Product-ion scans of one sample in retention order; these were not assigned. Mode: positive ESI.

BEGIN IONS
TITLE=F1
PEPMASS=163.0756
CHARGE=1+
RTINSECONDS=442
105.0337 100
135.0442 2
163.0756 29
END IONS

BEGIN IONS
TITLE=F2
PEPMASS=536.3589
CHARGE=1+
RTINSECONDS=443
81.0702 5
93.0700 7
95.0857 5
99.0444 5
105.0702 4
107.0858 4
109.0651 4
110.0966 60
135.0810 5
145.1017 4
430.3295 7
448.3425 16
518.3492 15
536.3600 100
END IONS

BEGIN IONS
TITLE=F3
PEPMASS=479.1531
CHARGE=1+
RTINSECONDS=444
89.0598 12
149.0235 100
150.0269 52
193.0497 46
194.0531 33
207.0653 25
208.0688 22
251.0909 12
252.0950 15
273.0942 25
295.1167 9
296.1209 15
421.1105 10
444.1357 7
END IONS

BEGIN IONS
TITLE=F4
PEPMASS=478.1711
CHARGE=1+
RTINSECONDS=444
89.0598 9
149.0235 100
161.0598 2
189.0548 5
193.0497 46
207.0654 42
237.0759 3
251.0914 7
295.1174 19
443.1335 6
447.3477 2
END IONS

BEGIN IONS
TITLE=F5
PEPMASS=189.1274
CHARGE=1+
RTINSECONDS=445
93.0701 6
105.0700 9
119.0857 16
133.1013 32
143.0860 8
145.1012 8
147.0803 11
147.1170 9
161.0964 10
161.1326 20
171.1171 12
174.1041 28
187.1121 7
189.1276 100
END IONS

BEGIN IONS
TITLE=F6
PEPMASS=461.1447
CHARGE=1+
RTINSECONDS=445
89.0599 8
149.0236 100
161.0600 3
189.0550 4
193.0498 20
207.0655 52
295.1175 10
END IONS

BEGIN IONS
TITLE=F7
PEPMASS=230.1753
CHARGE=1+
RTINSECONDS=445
81.0702 4
93.0700 6
95.0857 4
97.0650 6
107.0857 7
121.1014 3
135.1170 31
145.1014 3
152.1436 16
153.1276 21
163.1120 7
170.1542 7
180.1385 5
198.1492 100
END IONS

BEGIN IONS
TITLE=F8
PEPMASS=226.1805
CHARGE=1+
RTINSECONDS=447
81.0701 1
83.0857 2
95.0856 1
109.0649 1
110.0966 4
137.1327 2
138.0915 4
150.0269 1
165.1274 1
180.1749 14
198.1855 2
208.1699 50
226.1804 100
END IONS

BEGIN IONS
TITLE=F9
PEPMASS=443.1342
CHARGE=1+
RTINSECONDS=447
81.0701 8
89.0599 20
93.0701 8
107.0858 11
109.0649 7
135.0809 7
145.1015 9
149.0235 100
161.0599 17
189.0547 18
193.0497 72
207.0652 11
251.0905 10
295.1177 34
END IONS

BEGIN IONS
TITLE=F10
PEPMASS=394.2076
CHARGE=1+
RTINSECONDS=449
87.0442 83
101.0598 54
105.0547 5
119.0704 53
155.0704 100
173.0811 46
187.0967 16
191.0915 8
205.1073 42
241.1070 6
259.1176 20
273.1327 3
291.1437 16
END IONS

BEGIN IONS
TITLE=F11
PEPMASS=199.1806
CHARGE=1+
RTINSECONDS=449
83.0857 10
100.0757 77
107.0493 2
117.1023 6
139.0754 2
199.1806 100
END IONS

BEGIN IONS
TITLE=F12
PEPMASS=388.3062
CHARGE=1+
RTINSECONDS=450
85.0286 18
99.0442 100
329.2324 5
388.3073 47
END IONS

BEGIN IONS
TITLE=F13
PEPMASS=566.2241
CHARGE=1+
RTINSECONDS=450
89.0599 33
149.0235 100
161.0600 6
189.0548 10
193.0498 12
207.0655 22
237.0760 5
251.0916 4
295.1176 78
443.1341 5
447.3479 2
END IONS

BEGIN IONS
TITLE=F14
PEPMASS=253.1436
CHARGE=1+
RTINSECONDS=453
79.0544 3
81.0700 4
95.0855 6
97.0648 3
109.0648 4
111.0440 3
125.0597 12
137.0597 100
157.1014 3
175.1118 16
193.1224 4
203.1066 13
221.1174 25
239.1278 8
END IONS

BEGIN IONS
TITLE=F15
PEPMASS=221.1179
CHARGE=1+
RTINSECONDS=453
79.0545 5
81.0701 11
97.0649 3
109.0649 8
111.0441 3
119.0856 2
125.0599 10
137.0599 100
147.1169 3
157.1014 3
161.0962 4
175.1119 9
203.1068 7
221.1167 10
END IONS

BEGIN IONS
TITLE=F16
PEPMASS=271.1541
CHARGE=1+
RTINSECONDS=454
81.0701 4
95.0856 8
109.0650 3
111.0441 3
125.0599 12
137.0599 100
175.1120 19
193.1225 5
203.1069 16
221.1176 42
229.0611 8
239.1280 22
253.1433 5
257.0558 7
END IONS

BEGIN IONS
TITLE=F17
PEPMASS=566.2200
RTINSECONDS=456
89.0599 20
149.0236 100
161.0600 2
189.0548 4
193.0498 20
207.0655 25
237.0760 6
251.0913 3
281.1019 5
295.1174 15
443.1333 3
473.1451 5
531.1862 3
END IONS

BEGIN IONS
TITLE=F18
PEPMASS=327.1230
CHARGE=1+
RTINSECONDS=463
93.0701 3
95.0857 4
103.0544 14
121.0649 7
149.0236 100
175.0758 4
189.0913 4
195.0809 9
205.0654 10
207.0656 7
209.0603 4
217.0862 4
223.0758 29
235.0966 5
END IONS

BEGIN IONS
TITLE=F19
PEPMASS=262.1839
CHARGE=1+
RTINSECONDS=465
83.0860 11
93.0701 17
95.0856 14
97.0649 18
107.0857 23
135.1171 68
143.0893 51
153.0912 12
153.1277 100
171.1022 16
185.1178 19
185.1540 39
213.1130 19
245.1577 73
END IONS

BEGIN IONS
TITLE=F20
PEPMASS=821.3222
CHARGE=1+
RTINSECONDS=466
91.9302 9
178.9374 7
199.1118 10
207.0658 12
381.1576 7
424.0252 9
453.1150 8
524.2897 7
525.2861 73
573.3555 7
576.7562 7
673.3033 28
809.8741 7
821.3224 100
END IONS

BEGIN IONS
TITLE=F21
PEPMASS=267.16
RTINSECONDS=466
93.0700 15
95.0857 14
97.0650 31
123.0806 16
139.0754 15
151.0758 16
151.1120 13
175.1121 14
189.1277 25
193.1225 32
207.1383 100
217.1228 49
235.1333 100
267.1597 90
END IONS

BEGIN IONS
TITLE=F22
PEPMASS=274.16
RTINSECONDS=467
119.0856 3
147.0805 42
165.0912 100
175.0755 4
193.0861 32
211.0967 37
225.1125 19
END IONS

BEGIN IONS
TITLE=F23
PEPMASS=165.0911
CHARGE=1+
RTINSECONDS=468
91.0543 11
109.1013 3
117.0700 4
119.0856 38
137.0598 2
137.0962 2
147.0805 100
165.0912 30
END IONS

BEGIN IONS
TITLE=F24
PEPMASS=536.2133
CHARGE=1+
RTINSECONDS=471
89.0598 12
149.0235 100
161.0599 5
189.0547 8
193.0497 2
207.0654 52
265.1071 60
295.1174 31
END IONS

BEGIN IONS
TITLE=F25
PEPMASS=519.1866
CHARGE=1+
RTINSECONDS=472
89.0599 14
149.0235 100
161.0600 5
189.0549 8
193.0498 4
207.0655 47
265.1071 43
295.1176 29
447.3469 2
END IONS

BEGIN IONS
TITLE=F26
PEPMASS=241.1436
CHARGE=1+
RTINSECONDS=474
107.0856 7
121.1013 5
123.0806 9
131.0857 11
135.0806 5
149.0963 7
159.0807 9
163.0756 4
163.1119 6
167.1069 25
177.0912 13
191.1069 41
209.1175 100
241.1436 6
END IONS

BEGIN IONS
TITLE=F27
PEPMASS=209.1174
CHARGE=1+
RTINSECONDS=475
91.0544 23
107.0857 18
117.0701 16
121.1013 18
123.0806 23
131.0857 50
135.0806 14
149.0963 40
159.0807 20
163.1120 18
167.1069 35
177.0912 29
191.1069 100
209.1174 92
END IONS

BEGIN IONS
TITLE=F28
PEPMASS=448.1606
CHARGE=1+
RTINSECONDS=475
149.0236 85
161.0601 2
189.0548 2
207.0655 100
265.1071 13
END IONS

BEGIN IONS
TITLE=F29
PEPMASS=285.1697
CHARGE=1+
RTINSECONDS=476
109.0650 8
123.0805 9
151.0755 16
157.1013 11
165.0911 8
175.1119 15
179.1069 10
189.1276 15
193.0862 12
193.1226 20
207.1380 15
217.1227 33
235.1332 100
267.1593 20
END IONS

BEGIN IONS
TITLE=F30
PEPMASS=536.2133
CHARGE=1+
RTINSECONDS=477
89.0598 9
149.0235 100
161.0600 3
189.0548 6
193.0498 10
207.0655 60
251.0916 3
265.1072 23
295.1175 29
501.1756 3
END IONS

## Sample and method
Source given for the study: environmental samples
MS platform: Q Exactive
Material: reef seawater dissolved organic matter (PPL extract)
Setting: coral reef, Moorea
Extract: solid-phase extraction (PPL)
Title: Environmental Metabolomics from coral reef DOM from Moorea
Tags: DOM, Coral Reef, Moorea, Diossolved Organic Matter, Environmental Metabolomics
